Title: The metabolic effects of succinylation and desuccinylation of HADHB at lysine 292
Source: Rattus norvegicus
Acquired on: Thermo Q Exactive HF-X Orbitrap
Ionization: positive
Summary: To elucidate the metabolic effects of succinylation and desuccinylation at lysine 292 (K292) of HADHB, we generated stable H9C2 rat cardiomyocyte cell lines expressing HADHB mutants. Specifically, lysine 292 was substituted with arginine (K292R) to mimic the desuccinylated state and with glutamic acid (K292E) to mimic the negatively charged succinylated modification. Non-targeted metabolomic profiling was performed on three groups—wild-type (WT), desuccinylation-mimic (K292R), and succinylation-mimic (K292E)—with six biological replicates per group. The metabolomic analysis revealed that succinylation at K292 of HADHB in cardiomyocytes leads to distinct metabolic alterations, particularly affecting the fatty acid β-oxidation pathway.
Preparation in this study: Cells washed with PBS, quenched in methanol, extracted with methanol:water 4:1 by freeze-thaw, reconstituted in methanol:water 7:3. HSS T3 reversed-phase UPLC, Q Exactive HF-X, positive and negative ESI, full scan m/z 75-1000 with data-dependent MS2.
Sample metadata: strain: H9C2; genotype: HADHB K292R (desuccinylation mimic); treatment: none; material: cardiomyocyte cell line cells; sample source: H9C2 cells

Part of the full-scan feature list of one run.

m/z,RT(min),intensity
143.0339,6.07,9.5e5
448.2052,6.07,9.1e5
249.1850,6.07,8.4e5
149.1326,6.07,7.9e5
102.0666,6.08,1.0e6
322.2581,6.10,5.1e6
327.2140,6.10,4.4e6
305.2330,6.10,2.9e6
379.0270,6.10,2.8e6
258.2062,6.10,1.4e6
400.7648,6.10,1.3e6
430.1946,6.10,1.3e6
171.1377,6.10,1.1e6
265.1797,6.10,1.1e6
151.0968,6.10,1.0e6
275.2402,6.10,8.8e5
447.2011,6.11,3.1e6
120.0256,6.11,1.5e6
114.0169,6.11,9.6e5
102.1280,6.11,6.4e5
371.2402,6.12,3.1e6
349.2586,6.12,2.7e6
601.3361,6.12,1.6e6
268.2630,6.12,1.2e6
179.1433,6.12,9.0e5
181.1587,6.12,7.6e5
464.3146,6.12,7.4e5
217.1220,6.14,7.6e6
410.3105,6.14,5.5e6
242.2114,6.14,1.8e6
723.5091,6.14,1.0e6
313.2359,6.14,8.7e5
121.0284,6.14,8.0e5
112.0509,6.14,7.3e5
362.3042,6.14,6.7e5
123.1169,6.15,3.9e6
369.3527,6.15,3.8e6
192.1381,6.15,2.8e6
302.2710,6.15,1.8e6
169.1224,6.15,1.7e6
181.0150,6.15,1.6e6
370.2962,6.15,1.4e6
454.3355,6.15,1.3e6
736.5735,6.15,1.3e6
207.1748,6.15,7.9e5
151.1118,6.16,2.4e6
718.5934,6.16,2.4e6
267.1952,6.16,2.2e6
308.0910,6.16,1.4e6
475.2387,6.16,1.3e6
536.1648,6.16,1.0e6
453.3687,6.16,7.7e5
105.0703,6.17,6.1e6
254.2110,6.17,1.5e6
177.0550,6.17,1.4e6
466.2917,6.17,1.3e6
498.2821,6.17,1.2e6
151.0758,6.17,1.2e6
453.1876,6.18,3.7e6
402.2412,6.18,2.7e6
315.1428,6.18,2.5e6
239.1061,6.18,1.0e6
285.2060,6.18,9.9e5
213.1488,6.18,8.8e5
284.2949,6.18,8.3e5
358.3680,6.18,8.3e5
111.0253,6.18,8.2e5
198.0983,6.18,8.1e5
346.3323,6.20,5.4e6
476.2646,6.20,2.5e6
413.1955,6.20,1.5e6
548.2950,6.20,9.4e5
260.2376,6.20,7.5e5
111.0160,6.20,7.0e5
165.1276,6.20,6.4e5
270.2067,6.21,7.6e6
275.1616,6.21,4.1e6
286.3107,6.21,3.9e6
307.2468,6.21,3.5e6
329.2312,6.21,3.4e6
113.0602,6.21,2.9e6
368.2998,6.21,2.8e6
351.2728,6.21,2.6e6
432.2391,6.21,2.4e6
460.2700,6.21,1.9e6
275.1859,6.21,1.8e6
372.2431,6.21,1.6e6
159.1168,6.21,1.4e6
373.2550,6.21,1.3e6
291.1587,6.21,1.3e6
405.3676,6.21,1.0e6
355.0699,6.21,9.4e5
581.3111,6.21,9.2e5
95.0690,6.21,8.9e5
98.0606,6.21,7.0e5
217.1594,6.22,3.8e6
297.1671,6.22,1.8e6
692.5641,6.22,1.3e6
249.1118,6.22,1.1e6
335.2785,6.22,1.0e6
